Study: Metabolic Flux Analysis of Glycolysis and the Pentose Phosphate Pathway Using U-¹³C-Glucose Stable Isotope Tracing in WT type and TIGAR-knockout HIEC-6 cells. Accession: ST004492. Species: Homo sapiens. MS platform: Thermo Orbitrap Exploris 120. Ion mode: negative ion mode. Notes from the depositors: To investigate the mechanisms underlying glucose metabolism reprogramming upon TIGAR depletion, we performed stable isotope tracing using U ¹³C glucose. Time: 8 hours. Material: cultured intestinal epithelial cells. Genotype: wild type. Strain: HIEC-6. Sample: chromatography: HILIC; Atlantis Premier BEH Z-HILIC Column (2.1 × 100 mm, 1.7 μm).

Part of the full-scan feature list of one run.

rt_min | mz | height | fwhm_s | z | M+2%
3.39 | 166.9838 | 1.7e5 | 1 | - | -
3.39 | 180.8558 | 1.6e5 | 1 | - | -
3.39 | 201.0710 | 1.2e6 | 1 | - | -
3.39 | 78.9590 | 9.9e5 | 1 | - | -
3.39 | 195.0437 | 8.3e5 | 1 | - | -
3.39 | 221.0444 | 1.6e5 | 2 | - | -
3.39 | 945.0100 | 1.6e5 | 1 | - | -
3.39 | 162.8390 | 6.8e5 | 1 | - | -
3.39 | 183.0663 | 2.9e5 | 9 | - | -
3.40 | 87.9726 | 2.3e5 | 3 | - | -
3.42 | 220.0496 | 1.1e6 | 6 | - | -
3.42 | 836.6743 | 2.3e5 | 4 | - | -
3.42 | 162.8399 | 1.5e6 | 4 | - | -
3.42 | 160.8420 | 1.3e6 | 4 | - | -
3.43 | 945.5105 | 2.2e5 | 3 | 2 | -
3.44 | 92.9280 | 1.3e6 | 2 | - | -
3.44 | 192.0336 | 2.7e5 | 3 | - | -
3.44 | 840.0025 | 2.0e5 | 8 | - | -
3.44 | 116.9286 | 8.1e5 | 3 | - | -
3.44 | 129.0324 | 4.0e5 | 5 | - | -
3.44 | 694.0011 | 2.4e5 | 5 | - | -
3.45 | 193.9791 | 3.3e5 | 9 | - | -
3.45 | 258.1095 | 4.9e5 | 3 | 1 | -
3.45 | 498.3249 | 2.0e5 | 1 | - | -
3.46 | 839.0044 | 1.9e5 | 6 | 3 | -
3.47 | 132.9002 | 1.2e6 | 4 | - | -
3.47 | 836.0088 | 2.7e5 | 3 | - | -
3.47 | 82.0298 | 1.7e5 | 5 | - | -
3.47 | 838.6714 | 2.9e5 | 4 | - | -
3.47 | 693.3355 | 2.6e5 | 2 | - | -
3.47 | 72.9431 | 2.4e5 | 10 | - | -
3.47 | 945.0098 | 2.2e5 | 1 | - | -
3.47 | 97.9313 | 1.9e5 | 8 | - | -
3.48 | 785.0028 | 1.6e5 | 4 | - | -
3.48 | 132.9002 | 1.4e6 | 1 | - | -
3.48 | 78.9590 | 1.1e6 | 4 | - | -
3.48 | 192.0336 | 6.6e5 | 3 | - | -
3.48 | 100.9259 | 4.5e5 | 8 | - | -
3.48 | 84.0455 | 3.4e5 | 4 | - | -
3.48 | 310.9979 | 1.7e5 | 7 | - | -
3.48 | 223.0571 | 2.4e5 | 2 | - | -
3.48 | 197.9732 | 2.1e5 | 10 | - | -
3.49 | 70.9461 | 4.5e5 | 8 | - | -
3.49 | 837.3400 | 2.9e5 | 6 | - | -
3.49 | 218.1034 | 2.1e5 | 7 | - | -
3.49 | 144.9700 | 1.6e5 | 6 | - | -
3.49 | 158.9391 | 1.5e6 | 4 | - | -
3.49 | 82.9541 | 5.5e5 | 8 | - | -
3.49 | 148.8638 | 1.9e5 | 6 | - | -
3.49 | 835.3434 | 1.7e5 | 4 | - | -
3.50 | 142.9729 | 4.8e5 | 10 | - | -
3.50 | 120.0316 | 2.4e5 | 42 | - | -
3.50 | 116.9285 | 1.6e6 | 1 | - | -
3.50 | 838.0057 | 4.3e5 | 3 | - | -
3.50 | 227.9606 | 3.2e5 | 4 | - | -
3.50 | 84.9512 | 2.7e5 | 6 | - | -
3.50 | 695.9982 | 2.6e5 | 5 | - | -
3.50 | 874.0066 | 1.7e5 | 2 | - | -
3.50 | 498.9904 | 1.7e5 | 7 | - | -
3.51 | 132.8679 | 8.9e5 | 7 | - | -
3.51 | 217.0830 | 4.0e5 | 3 | - | -
3.51 | 144.8697 | 4.0e5 | 8 | - | -
3.51 | 694.6671 | 2.8e5 | 9 | - | -
3.51 | 695.3327 | 2.2e5 | 10 | - | -
3.51 | 202.0820 | 1.9e5 | 4 | - | -
3.51 | 676.9980 | 1.7e5 | 2 | - | -
3.51 | 218.0332 | 1.7e5 | 3 | - | -
3.51 | 220.0931 | 1.2e6 | 2 | - | -
3.51 | 372.1290 | 1.9e5 | 4 | - | -
3.51 | 70.0298 | 1.6e5 | 9 | - | -
3.51 | 199.0724 | 1.6e5 | 2 | - | -
3.52 | 288.0536 | 5.1e5 | 3 | - | -
3.52 | 198.9543 | 3.4e5 | 6 | - | -
3.52 | 324.0303 | 3.4e5 | 5 | - | -
3.52 | 176.8593 | 3.1e5 | 5 | - | -
3.52 | 268.8009 | 1.9e5 | 5 | - | -
3.52 | 227.0221 | 1.6e5 | 5 | - | -
3.52 | 174.9469 | 1.6e5 | 7 | - | -
3.52 | 80.9652 | 5.7e5 | 3 | - | -
3.52 | 140.9759 | 4.7e5 | 10 | - | -
3.52 | 195.9761 | 4.5e5 | 10 | - | -
3.52 | 146.8668 | 4.1e5 | 8 | - | -
3.52 | 98.0247 | 3.0e5 | 7 | - | -
3.52 | 226.0833 | 2.0e5 | 2 | - | -
3.52 | 129.8703 | 1.8e5 | 4 | - | -
3.53 | 130.8892 | 1.0e6 | 8 | - | -
3.53 | 146.0459 | 9.8e5 | 2 | - | -
3.53 | 132.8864 | 3.4e5 | 5 | - | -
3.53 | 87.9726 | 2.6e5 | 7 | - | -
3.53 | 258.9211 | 2.0e5 | 4 | - | -
3.53 | 232.9246 | 1.8e5 | 2 | - | -
3.53 | 211.0726 | 1.6e5 | 6 | - | -
3.53 | 116.0353 | 5.9e5 | 3 | - | -
3.53 | 276.9316 | 4.3e5 | 4 | - | -
3.53 | 283.0298 | 4.0e5 | 5 | - | -
3.53 | 129.8930 | 1.8e5 | 7 | - | -
3.53 | 96.9696 | 1.1e6 | 7 | - | -
3.53 | 128.8921 | 9.7e5 | 6 | - | -
3.53 | 373.1254 | 7.1e5 | 6 | - | -
3.53 | 159.9393 | 3.7e5 | 5 | - | -
3.53 | 201.8020 | 2.3e5 | 3 | - | -
3.54 | 289.0500 | 1.5e6 | 6 | - | -
3.54 | 325.0266 | 1.4e6 | 5 | 1 | 38
3.54 | 379.1455 | 1.3e6 | 6 | - | -
3.54 | 78.9590 | 1.1e6 | 4 | - | -
3.54 | 302.0518 | 8.4e5 | 6 | 1 | -
3.54 | 177.8600 | 7.6e5 | 5 | - | -
3.54 | 165.8328 | 5.6e5 | 2 | - | -
3.54 | 114.9493 | 4.6e5 | 5 | - | -
3.54 | 319.0066 | 3.3e5 | 5 | - | -
3.54 | 238.9128 | 2.4e5 | 4 | - | -
3.54 | 180.8558 | 2.2e5 | 5 | - | -
3.54 | 89.9697 | 1.6e5 | 11 | - | -
3.54 | 180.8595 | 9.4e5 | 4 | - | -
3.54 | 240.0513 | 5.5e5 | 5 | - | -
3.54 | 116.0717 | 4.3e5 | 14 | - | -
3.54 | 271.0394 | 3.8e5 | 5 | - | -
3.54 | 114.9341 | 1.7e5 | 7 | - | -
3.54 | 181.8572 | 1.6e5 | 5 | - | -
3.54 | 118.8997 | 1.6e5 | 4 | - | -
3.55 | 130.0874 | 8.0e5 | 7 | - | -
3.55 | 174.8609 | 7.3e5 | 5 | - | -
3.55 | 217.8539 | 3.6e5 | 2 | - | -
3.55 | 320.0623 | 3.4e5 | 4 | - | -
3.55 | 378.1492 | 3.4e5 | 4 | - | -
3.55 | 182.8566 | 3.3e5 | 5 | - | -
3.55 | 300.7489 | 2.3e5 | 2 | - | -
3.55 | 348.9325 | 2.2e5 | 3 | - | -
3.55 | 346.9316 | 2.2e5 | 2 | - | -
3.55 | 127.8736 | 2.1e5 | 9 | - | -
3.55 | 110.8990 | 1.2e6 | 1 | - | -
3.55 | 179.8601 | 4.6e5 | 3 | - | -
3.55 | 96.9221 | 3.4e5 | 7 | - | -
3.55 | 367.0272 | 2.2e5 | 5 | - | -
3.55 | 230.8011 | 2.1e5 | 2 | - | -
3.55 | 128.8714 | 2.0e5 | 4 | - | -
3.55 | 229.1346 | 1.9e5 | 5 | - | -
3.55 | 302.7459 | 1.8e5 | 2 | - | -
3.55 | 238.7965 | 1.7e5 | 1 | - | -
3.55 | 152.8837 | 1.6e5 | 5 | - | -
3.55 | 130.0510 | 1.6e5 | 5 | - | -
3.56 | 170.8293 | 1.7e6 | 5 | - | -
3.56 | 180.8595 | 8.8e5 | 2 | - | -
3.56 | 285.0015 | 7.1e5 | 2 | - | -
3.56 | 323.1071 | 6.4e5 | 2 | - | -
3.56 | 178.8588 | 6.2e5 | 5 | - | -
3.56 | 172.8301 | 4.7e5 | 4 | - | -
3.56 | 88.0404 | 3.0e5 | 5 | - | -
3.56 | 117.9287 | 2.9e5 | 5 | - | -
3.56 | 234.7987 | 2.4e5 | 3 | - | -
3.56 | 233.7997 | 2.4e5 | 3 | - | -
3.56 | 674.4063 | 1.9e5 | 1 | - | -
3.56 | 110.0248 | 1.9e5 | 3 | - | -
3.56 | 345.9328 | 1.8e5 | 3 | - | -
3.56 | 232.8017 | 1.8e5 | 2 | - | -
3.56 | 388.9751 | 1.8e5 | 2 | - | -
3.56 | 192.9114 | 1.7e5 | 2 | - | -
3.56 | 524.5438 | 1.7e5 | 2 | - | -
3.56 | 236.8044 | 1.7e5 | 4 | - | -
3.56 | 110.8990 | 1.7e6 | 1 | - | -
3.56 | 170.8333 | 7.4e5 | 5 | - | -
3.56 | 138.8901 | 7.3e5 | 5 | - | -
3.56 | 316.7228 | 5.0e5 | 2 | - | -
3.56 | 234.8024 | 4.8e5 | 1 | - | -
3.56 | 195.9058 | 4.3e5 | 3 | - | -
3.56 | 236.7993 | 4.2e5 | 2 | - | -
3.56 | 242.7902 | 2.9e5 | 2 | - | -
3.56 | 202.0743 | 2.7e5 | 7 | - | -
3.56 | 240.7932 | 2.4e5 | 2 | - | -
3.56 | 174.8288 | 2.4e5 | 4 | - | -
3.56 | 203.0741 | 2.3e5 | 2 | - | -
3.56 | 278.9814 | 2.2e5 | 3 | - | -
3.56 | 233.8031 | 2.2e5 | 1 | - | -
3.56 | 228.8037 | 2.1e5 | 4 | - | -
3.56 | 231.8028 | 2.0e5 | 4 | - | -
3.56 | 165.8430 | 1.9e5 | 2 | - | -
3.56 | 184.8586 | 1.9e5 | 4 | - | -
3.56 | 214.8593 | 1.8e5 | 2 | - | -
3.56 | 114.9197 | 1.8e5 | 4 | - | -
3.56 | 244.7875 | 1.7e5 | 2 | - | -
3.56 | 114.0561 | 1.7e5 | 12 | - | -
3.57 | 216.8538 | 1.3e6 | 3 | - | -
3.57 | 199.8050 | 7.6e5 | 6 | 1 | -
3.57 | 141.0169 | 4.5e5 | 2 | - | -
3.57 | 165.8338 | 4.1e5 | 1 | - | -
3.57 | 182.8616 | 4.1e5 | 5 | - | -
3.57 | 203.0822 | 4.0e5 | 8 | - | -
3.57 | 318.7200 | 3.2e5 | 2 | - | -
3.57 | 112.8961 | 2.6e5 | 2 | - | -
3.57 | 484.5564 | 2.4e5 | 2 | - | -
3.57 | 164.0718 | 2.4e5 | 5 | - | -
3.57 | 540.5177 | 2.3e5 | 2 | - | -
3.57 | 314.7257 | 2.2e5 | 2 | - | -
3.57 | 614.4502 | 2.1e5 | 2 | - | -
3.57 | 172.8321 | 1.8e5 | 2 | - | -
3.57 | 100.9461 | 1.7e5 | 4 | - | -
3.57 | 970.1355 | 1.7e5 | 1 | - | -
3.57 | 406.6293 | 1.6e5 | 2 | - | -
3.57 | 92.0345 | 1.1e6 | 7 | - | -
3.57 | 153.8686 | 9.3e5 | 2 | - | -
